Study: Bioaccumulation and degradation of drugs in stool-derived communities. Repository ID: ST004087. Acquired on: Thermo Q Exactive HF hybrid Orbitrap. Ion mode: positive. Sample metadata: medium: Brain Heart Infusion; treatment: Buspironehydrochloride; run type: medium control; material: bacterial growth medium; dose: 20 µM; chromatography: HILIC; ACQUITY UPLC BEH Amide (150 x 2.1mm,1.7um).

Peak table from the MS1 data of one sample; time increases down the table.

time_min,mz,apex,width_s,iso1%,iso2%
0.34,464.723,3.2e6,1,11,24
0.34,233.915,2.8e6,1,-,-
0.34,235.913,2.8e6,1,-,-
0.34,140.962,2.6e6,1,-,-
0.34,116.107,2.4e6,1,-,-
0.34,185.165,2.1e6,1,-,-
0.34,142.959,2.0e6,2,19,-
0.34,111.969,2.0e6,2,-,-
0.34,131.962,1.6e6,1,-,-
0.34,145.979,1.6e6,1,-,-
0.34,72.081,1.5e6,15,-,-
0.34,366.798,1.4e6,1,-,-
0.34,130.098,1.2e6,1,-,-
0.34,88.076,1.2e6,2,-,-
0.34,144.138,9.5e5,1,-,-
0.34,100.932,9.3e5,2,-,-
0.34,147.977,7.9e5,1,-,-
0.34,146.973,7.4e5,1,-,-
0.34,115.123,6.5e5,2,-,-
0.34,146.947,6.0e5,1,-,-
0.34,314.850,5.8e5,1,-,-
0.34,114.964,5.8e5,3,-,-
0.34,462.727,5.8e5,2,-,-
0.34,368.794,5.3e5,1,-,-
0.34,100.112,5.3e5,4,-,-
0.34,112.956,5.1e5,2,-,-
0.34,210.058,4.5e5,4,-,-
0.34,116.082,4.0e5,2,-,-
0.34,163.991,3.7e5,4,-,-
0.34,99.011,3.7e5,2,-,-
0.34,125.107,3.6e5,1,-,-
0.34,142.956,3.5e5,2,-,-
0.34,96.972,3.4e5,2,-,-
0.34,149.060,3.3e5,3,-,-
0.34,285.894,3.9e6,2,-,-
0.34,118.065,3.1e6,8,-,-
0.34,124.087,2.8e6,1,-,-
0.34,336.803,2.8e6,1,10,-
0.34,326.920,2.6e6,3,-,-
0.34,180.159,1.9e6,13,-,-
0.34,303.904,1.9e6,2,-,-
0.34,364.797,1.6e6,2,-,-
0.34,405.824,1.6e6,2,15,-
0.34,72.938,1.6e6,2,-,-
0.34,307.900,1.4e6,2,-,-
0.34,128.951,1.4e6,2,-,-
0.34,286.892,1.3e6,2,-,-
0.34,107.071,1.2e6,14,-,-
0.34,116.972,1.0e6,1,-,-
0.34,327.918,8.9e5,3,-,-
0.34,130.966,8.7e5,2,-,-
0.34,327.008,8.4e5,14,-,-
0.34,291.884,8.2e5,2,-,-
0.34,432.835,8.1e5,1,-,-
0.34,95.974,8.0e5,2,-,-
0.34,212.074,6.7e5,2,-,-
0.34,177.980,6.4e5,2,-,-
0.34,377.829,6.4e5,2,-,-
0.34,334.807,5.9e5,1,-,-
0.34,304.902,5.7e5,2,-,-
0.34,360.820,5.5e5,2,-,-
0.34,163.965,5.3e5,1,-,-
0.34,125.972,5.0e5,5,-,-
0.34,114.956,4.7e5,1,-,-
0.34,98.962,4.1e5,3,-,-
0.34,96.962,4.1e5,2,-,-
0.34,309.895,3.9e5,2,-,-
0.34,118.968,3.9e5,1,-,-
0.34,127.098,3.8e5,2,-,-
0.34,218.154,3.7e5,4,-,-
0.34,304.916,3.5e5,2,-,-
0.35,332.911,1.0e6,2,-,-
0.35,433.819,8.9e5,3,-,-
0.35,548.504,6.4e5,2,-,-
0.35,129.959,6.3e5,6,-,-
0.35,197.001,3.6e5,4,-,-
0.35,160.964,3.5e5,2,-,-
0.35,136.022,3.3e5,5,-,-
0.36,692.345,1.7e6,1,33,-
0.36,536.165,1.3e6,2,42,30
0.36,142.991,9.8e5,5,-,-
0.36,110.522,9.8e5,2,-,-
0.36,663.453,7.6e5,2,52,-
0.36,400.845,6.0e5,2,-,-
0.36,207.124,5.1e5,4,-,-
0.36,185.983,5.0e5,7,-,-
0.36,419.316,4.5e5,2,-,-
0.36,120.066,4.2e5,13,-,-
0.36,708.511,3.8e5,1,-,-
0.36,302.916,3.5e5,2,-,-
0.36,638.337,3.4e5,2,-,-
0.36,313.143,1.6e6,15,20,-
0.36,166.098,1.5e6,3,-,-
0.36,680.480,1.1e6,2,56,-
0.36,355.876,5.7e5,2,-,-
0.36,202.123,5.1e5,4,-,-
0.36,654.332,4.6e5,1,-,-
0.36,391.284,4.4e5,2,-,-
0.36,152.995,3.9e5,6,-,-
0.36,537.535,3.7e5,4,-,-
